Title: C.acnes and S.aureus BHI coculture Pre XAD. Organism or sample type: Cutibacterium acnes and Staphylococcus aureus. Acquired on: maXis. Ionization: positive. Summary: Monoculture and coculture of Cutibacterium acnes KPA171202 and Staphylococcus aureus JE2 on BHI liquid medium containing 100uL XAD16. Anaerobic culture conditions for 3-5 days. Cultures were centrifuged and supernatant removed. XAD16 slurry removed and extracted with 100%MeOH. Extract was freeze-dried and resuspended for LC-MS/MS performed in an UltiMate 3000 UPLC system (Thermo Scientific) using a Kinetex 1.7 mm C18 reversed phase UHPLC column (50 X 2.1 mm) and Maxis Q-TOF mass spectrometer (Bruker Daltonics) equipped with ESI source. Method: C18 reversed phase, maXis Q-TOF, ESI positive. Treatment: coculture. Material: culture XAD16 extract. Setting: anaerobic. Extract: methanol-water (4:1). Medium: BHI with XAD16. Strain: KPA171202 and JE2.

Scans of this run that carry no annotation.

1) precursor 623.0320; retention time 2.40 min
125.992:5 289.942:8 290.927:5 331.954:13 351.960:7 393.970:22 395.968:5 413.977:18 415.973:17 455.987:19 457.984:6 475.993:23 477.990:38 540.006:99 541.010:11 558.017:35 559.019:5 623.032:100

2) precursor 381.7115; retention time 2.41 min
119.048:9 129.102:26 136.076:100 137.078:12 147.044:11 169.133:4 181.096:15 211.121:4 215.139:31 216.143:4 239.114:6 239.149:20 240.097:6 240.136:14 254.154:3 257.125:4 343.231:7 367.208:5

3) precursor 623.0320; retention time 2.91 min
289.943:8 290.927:4 291.940:4 311.947:5 329.959:4 331.955:11 351.960:8 393.970:24 413.977:14 415.974:14 455.988:21 457.982:6 475.994:25 477.989:39 540.006:100 541.007:13 558.016:35 623.032:91

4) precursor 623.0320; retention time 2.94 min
287.947:5 289.943:7 290.926:6 329.958:5 331.954:11 351.957:9 393.971:25 413.975:18 415.972:17 455.986:19 457.983:6 475.994:23 477.988:39 540.005:100 541.008:12 558.017:32 559.017:6 623.031:92

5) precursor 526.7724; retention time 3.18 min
98.061:6 110.072:17 127.087:8 155.083:7 166.057:8 178.129:6 203.102:100 223.154:23 226.119:14 240.135:7 242.148:6 244.129:19 251.152:20 283.104:6 341.220:14 361.202:11 362.205:11 526.767:8

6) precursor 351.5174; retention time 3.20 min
110.070:96 122.074:9 129.103:24 130.085:9 136.081:10 166.059:9 169.104:12 178.133:53 187.107:31 193.101:10 195.116:13 203.103:14 223.156:100 226.121:14 240.135:29 251.150:57 294.167:9 311.203:9

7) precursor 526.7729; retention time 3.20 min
110.073:38 187.106:13 195.113:10 198.082:10 198.122:12 203.102:100 204.107:9 223.154:50 226.083:10 226.116:24 227.117:10 244.129:38 244.161:14 251.148:12 270.191:13 301.154:13 341.215:35 361.196:16

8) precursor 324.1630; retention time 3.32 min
110.072:4 112.088:3 157.109:3 183.124:4 183.149:10 200.151:9 210.090:5 213.086:8 227.112:4 229.155:8 254.126:3 255.109:6 271.149:6 272.135:100 273.139:12

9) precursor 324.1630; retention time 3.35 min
112.087:4 178.090:5 183.124:3 183.149:7 200.151:9 210.089:4 212.102:3 213.087:9 229.154:9 255.110:6 269.162:4 271.152:5 272.136:100 273.138:12

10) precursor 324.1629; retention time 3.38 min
178.090:6 183.124:3 183.149:6 200.151:9 210.089:6 213.087:10 227.115:3 229.155:9 254.123:3 255.109:6 269.161:3 271.150:5 272.135:100 273.137:11

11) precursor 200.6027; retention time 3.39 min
95.061:4 103.055:27 110.072:89 111.073:6 120.082:100 121.086:7 129.103:5 138.067:3 162.103:16 163.105:5 166.061:6 170.062:7

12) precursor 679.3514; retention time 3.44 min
110.072:38 155.093:27 175.120:12 186.086:8 244.128:86 249.098:25 266.124:90 267.125:11 288.107:8 299.171:14 305.135:17 323.148:46 408.235:48 409.240:9 436.229:100 437.235:24 457.204:23 679.344:67

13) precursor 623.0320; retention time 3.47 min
287.948:4 289.946:4 331.954:10 351.958:8 393.971:20 395.968:4 413.976:13 415.973:11 455.987:18 457.983:6 470.223:7 475.993:20 477.989:36 540.006:91 541.007:10 558.017:34 559.016:5 623.032:100

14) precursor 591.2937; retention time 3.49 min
110.072:17 157.096:12 185.092:28 223.155:41 224.158:6 235.092:27 251.151:27 252.154:6 314.135:8 332.145:100 333.149:16 361.197:15 379.210:10 424.718:10 501.227:7 507.303:5 582.290:7 591.292:20

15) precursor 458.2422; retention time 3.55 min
129.102:20 143.083:14 155.082:16 171.077:15 175.120:11 187.108:17 203.102:100 204.106:9 225.121:10 230.113:16 239.149:14 240.135:19 242.148:15 244.130:9 373.171:16 444.244:10 456.253:12 458.237:12

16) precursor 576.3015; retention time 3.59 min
110.071:6 155.092:5 183.149:5 217.118:45 235.119:13 249.098:6 259.136:4 266.125:20 314.171:100 315.172:18 363.178:22 405.722:6 419.719:11 420.221:5 500.237:8 573.313:11 574.315:4 576.301:10

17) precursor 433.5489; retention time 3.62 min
110.071:20 183.149:24 217.118:71 221.103:31 235.119:18 278.143:19 285.101:40 296.160:23 310.142:48 314.170:24 324.140:19 332.653:38 349.161:18 363.177:22 374.171:26 388.169:100 388.671:40 413.160:43

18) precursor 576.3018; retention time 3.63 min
110.071:5 155.093:5 183.149:5 217.118:46 218.121:5 235.119:16 266.125:22 314.171:100 315.172:17 363.177:22 364.180:5 405.723:5 419.720:9 500.237:9 545.318:4 573.313:13 574.317:5 576.302:8

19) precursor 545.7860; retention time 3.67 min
127.087:22 155.082:34 169.133:6 171.077:9 203.103:100 204.107:11 242.114:22 260.124:52 261.127:7 311.182:8 366.692:12 367.196:5 368.206:4 373.171:32 374.175:7 456.247:4 465.256:4 545.785:8

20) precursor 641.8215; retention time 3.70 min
217.118:33 218.121:4 235.119:7 269.107:17 314.171:100 315.174:17 363.177:10 380.171:14 380.672:7 397.165:14 428.698:4 471.240:5 485.240:11 485.741:6 533.766:4 573.312:8 631.277:4 641.821:16

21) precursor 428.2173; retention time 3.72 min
110.071:33 166.061:19 183.149:23 199.108:20 217.118:72 235.119:28 252.080:18 266.125:35 269.107:83 296.160:29 302.146:37 314.171:25 324.655:35 363.177:44 366.174:22 380.171:100 380.674:41 397.165:59

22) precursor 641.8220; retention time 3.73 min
217.118:37 218.122:4 235.119:7 269.107:18 314.171:100 315.174:16 363.177:10 380.171:14 380.673:5 397.165:15 428.698:5 471.241:5 485.240:9 485.741:6 533.764:4 573.314:8 631.276:5 641.822:14

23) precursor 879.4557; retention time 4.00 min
155.082:7 187.108:6 256.130:4 268.129:5 325.152:5 341.218:4 357.176:13 454.229:100 455.232:23 495.292:4 505.276:5 511.250:54 512.253:14 523.286:11 693.354:8 721.387:15 722.389:5 879.455:97

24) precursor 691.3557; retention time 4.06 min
235.119:11 249.125:12 266.125:39 278.149:15 296.161:19 363.177:24 395.230:13 413.238:11 419.718:24 420.222:12 447.226:15 468.247:11 544.279:100 545.282:27 546.281:10 573.314:22 628.294:22 691.354:50

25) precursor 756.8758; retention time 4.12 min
249.127:13 269.107:35 278.150:12 296.161:12 395.230:11 397.165:30 447.226:14 485.239:12 485.742:9 533.766:10 544.279:100 545.283:29 546.279:10 573.312:11 623.813:9 682.350:9 754.414:9 756.876:63

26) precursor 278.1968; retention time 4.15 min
110.072:3 120.081:14 129.102:84 130.106:7 132.101:4 136.075:5 181.134:5 183.149:15 210.160:20 211.145:5 228.170:29 229.154:100 230.157:14 231.112:5 238.156:5 254.150:12 256.165:28 257.169:5

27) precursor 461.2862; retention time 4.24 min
110.071:58 111.075:3 120.081:4 129.103:4 138.066:6 155.082:3 178.133:32 179.137:5 183.149:9 206.129:10 211.143:6 223.155:100 224.158:12 251.150:57 252.153:8 330.191:7

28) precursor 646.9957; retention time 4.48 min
120.080:13 155.084:9 183.149:13 211.144:18 226.119:11 229.154:9 266.124:9 302.170:15 323.172:11 331.160:17 343.197:32 350.170:10 428.214:45 429.216:10 447.223:100 448.228:28 644.336:12 645.344:11

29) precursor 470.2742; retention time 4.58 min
127.086:7 155.081:16 183.150:6 229.154:100 230.157:12 245.129:3 254.151:4 342.203:11 342.705:3 356.199:3 382.255:4 390.730:4 393.223:4 404.726:3 410.251:14 411.256:4 439.277:4 467.271:9

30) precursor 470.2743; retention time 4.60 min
127.086:8 155.082:14 172.112:9 182.096:4 183.149:6 228.102:14 229.154:100 230.157:10 240.158:4 245.128:28 254.150:4 342.202:8 342.705:4 382.257:4 393.224:4 410.250:14 439.278:4 467.272:8

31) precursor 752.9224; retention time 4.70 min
215.139:71 226.119:10 261.123:12 263.139:28 316.186:11 326.171:16 340.161:17 360.191:10 453.245:26 489.234:55 490.236:17 588.302:11 635.350:18 636.342:12 638.350:20 653.361:52 654.363:19 751.365:100

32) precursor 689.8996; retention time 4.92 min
199.107:6 209.092:6 212.103:9 213.123:7 217.081:8 229.154:100 230.114:7 230.157:16 280.165:10 308.160:5 326.171:8 393.249:9 440.250:11 491.232:7 534.217:6 686.371:19 687.373:11 689.898:7

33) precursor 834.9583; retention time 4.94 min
136.076:21 181.097:18 229.154:68 230.157:8 275.102:8 292.129:66 293.132:10 421.171:61 422.175:15 617.291:12 624.875:27 625.379:23 625.877:8 686.398:8 689.399:12 689.900:8 730.375:22 834.959:100

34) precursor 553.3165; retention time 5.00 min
116.071:7 183.149:26 211.144:48 212.146:8 215.139:59 216.142:7 226.154:21 229.154:100 230.113:13 230.157:12 231.098:11 254.150:9 308.196:10 324.226:16 326.207:20 337.222:8 342.237:10 365.218:8

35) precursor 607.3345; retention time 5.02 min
133.061:4 136.076:7 155.082:4 183.149:8 185.165:10 213.087:12 213.160:12 217.133:6 230.113:100 231.116:11 245.129:6 252.135:6 337.223:22 338.226:4 365.218:17 366.221:4 399.202:5 594.324:7

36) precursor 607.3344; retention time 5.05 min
136.076:7 155.082:5 183.149:9 185.165:10 213.087:12 213.159:12 217.134:7 230.113:100 231.117:12 245.127:7 252.135:6 337.223:22 338.228:5 365.217:18 376.222:4 399.202:6 581.345:4 594.324:8

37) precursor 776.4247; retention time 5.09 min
230.113:11 245.113:100 246.116:12 296.197:6 331.162:9 355.161:4 395.265:7 455.265:5 496.313:4 583.323:27 584.326:10 608.337:5 626.350:9 627.352:4 707.408:12 708.405:7 725.417:28 726.421:12

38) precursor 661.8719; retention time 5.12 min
209.093:4 229.155:9 245.113:100 246.116:12 296.196:4 298.176:8 342.181:7 355.160:5 383.228:5 397.244:13 455.264:8 456.268:3 472.290:4 496.313:17 497.317:5 583.322:15 584.326:6 593.363:3

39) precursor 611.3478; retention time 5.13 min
120.081:3 169.133:6 197.128:14 229.155:4 245.113:100 246.117:11 296.196:19 297.200:3 342.181:11 355.160:4 395.265:9 427.269:5 455.264:11 472.292:4 492.318:6 555.328:3 583.323:18 584.326:7

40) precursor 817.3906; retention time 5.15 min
228.170:13 229.154:12 230.113:13 244.129:100 245.127:16 376.222:12 468.245:10 482.188:16 580.166:12 587.319:14 629.241:61 630.244:18 656.325:16 680.395:15 727.220:100 728.215:27 808.489:15 817.392:15

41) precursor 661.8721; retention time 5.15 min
155.081:6 183.147:5 211.144:12 229.155:23 230.113:8 244.130:8 245.114:100 246.115:11 263.138:8 286.177:6 298.177:7 320.160:11 342.181:9 383.227:11 397.246:17 455.264:9 496.313:12 583.325:14

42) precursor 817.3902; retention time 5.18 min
129.102:13 211.145:12 213.124:14 215.140:16 229.155:25 230.112:24 244.129:100 245.129:22 344.181:13 360.189:16 581.325:14 629.240:41 630.250:13 680.396:12 727.217:66 728.217:27 808.490:16 817.399:18

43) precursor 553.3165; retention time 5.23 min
116.071:6 183.150:6 200.139:6 211.145:8 215.139:100 216.142:12 226.155:39 229.154:12 230.114:10 245.128:9 254.150:13 308.197:16 316.186:6 326.207:11 391.234:12 409.244:12 519.291:6 537.303:10

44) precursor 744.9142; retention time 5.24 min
169.133:37 197.128:11 229.154:100 230.157:13 338.134:32 339.137:6 409.207:38 410.211:9 437.202:71 438.206:17 526.815:9 550.286:22 551.289:7 607.308:11 624.876:15 625.376:13 686.397:13 687.399:6

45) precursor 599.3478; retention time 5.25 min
120.081:6 169.133:9 197.128:19 217.133:15 229.154:6 230.114:29 245.129:15 279.170:11 296.197:23 298.175:8 331.162:16 342.181:13 360.190:9 376.223:26 395.265:11 397.244:7 473.275:100 474.280:28

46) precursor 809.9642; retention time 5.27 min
263.138:14 360.191:100 361.194:21 459.260:4 638.351:3

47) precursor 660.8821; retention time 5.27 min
169.133:9 197.128:20 199.107:20 227.102:46 229.118:14 245.119:7 247.128:7 296.196:32 326.171:6 342.181:11 344.181:100 345.185:16 367.270:7 395.265:16 455.263:16 472.289:6 583.323:31 584.327:11

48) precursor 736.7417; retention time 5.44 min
183.113:15 199.108:11 200.139:100 213.125:10 227.103:26 228.134:48 229.152:13 245.115:14 296.195:11 342.180:13 344.181:73 345.186:16 455.266:15 474.742:26 475.243:17 583.324:37 584.325:16 638.350:24

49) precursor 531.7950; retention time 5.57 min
169.134:15 183.112:22 183.148:14 184.115:7 195.111:5 197.125:6 211.143:8 215.139:100 216.142:12 229.154:64 230.157:8 272.160:12 275.176:19 284.124:7 308.197:11 391.235:6 409.242:13 426.271:5

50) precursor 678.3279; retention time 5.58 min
167.081:9 185.092:7 199.071:21 212.103:19 229.154:100 230.159:12 242.112:5 244.130:7 270.110:9 314.150:6 419.190:5 436.183:5 440.249:20 441.252:5 516.208:7 534.219:27 535.221:7 647.303:15

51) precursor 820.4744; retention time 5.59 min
183.149:17 211.144:25 215.138:8 229.154:5 308.196:5 342.182:5 360.191:22 376.223:7 437.201:7 473.275:100 474.279:30 475.281:5 495.258:7 550.287:5 763.931:11 764.435:11 764.934:6 820.478:17

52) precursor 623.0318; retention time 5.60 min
287.948:5 289.942:6 291.940:4 331.954:8 351.960:7 353.956:4 393.971:21 395.966:4 413.975:14 415.972:13 455.988:16 457.981:5 475.992:17 477.989:37 540.006:98 541.011:12 558.017:30 623.032:100

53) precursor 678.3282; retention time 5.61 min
167.082:7 183.150:6 199.071:22 212.102:24 229.154:100 230.115:7 230.157:17 242.112:5 244.129:22 245.132:11 270.109:11 314.148:6 440.250:22 516.212:6 534.219:22 535.220:8 583.253:6 647.303:16

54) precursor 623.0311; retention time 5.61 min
229.154:5 289.944:7 331.954:11 333.947:4 351.960:6 393.970:21 395.966:4 413.977:14 415.972:13 455.987:20 457.984:5 475.994:20 477.988:34 478.989:5 540.006:97 541.007:12 558.016:31 623.031:100

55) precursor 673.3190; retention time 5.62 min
147.076:17 217.132:3 226.119:3 227.105:7 229.153:6 244.129:100 245.130:13 267.133:20 268.136:4 376.223:3 473.275:15 474.274:4

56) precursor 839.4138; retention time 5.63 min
155.081:11 227.103:10 229.154:20 244.128:13 245.113:23 247.127:12 256.128:14 284.123:100 285.126:15 344.181:18 369.213:27 397.207:54 398.209:15 480.206:10 496.275:25 583.323:14 643.328:57 644.329:22

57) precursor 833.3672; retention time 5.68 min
136.075:11 185.092:12 197.128:5 225.123:8 226.153:4 229.156:9 260.124:100 261.127:12 326.208:7 340.150:35 341.152:7 360.193:7 383.192:21 411.188:45 412.192:9 423.183:7 546.252:4 574.251:7

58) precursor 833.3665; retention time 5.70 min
136.075:9 157.097:6 185.093:8 197.126:6 229.154:14 242.116:6 260.124:100 261.127:12 263.137:6 326.207:7 340.149:34 341.157:7 360.191:16 383.193:15 411.187:46 412.187:8 423.187:6 574.249:7

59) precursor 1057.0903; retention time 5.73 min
245.113:100 246.116:12 342.179:6 344.178:4 360.194:9 373.171:12 473.278:5 583.323:31 584.326:11 682.390:4 702.373:7 827.428:32 828.433:17 829.436:5 843.449:4 891.489:4 926.494:5 1033.617:4

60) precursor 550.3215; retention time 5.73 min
120.081:18 144.104:9 183.149:27 195.112:8 209.094:8 211.143:8 217.132:14 226.118:15 226.153:7 229.154:100 230.116:12 230.161:12 245.119:23 263.139:10 322.176:9 342.181:14 405.168:7 455.265:10
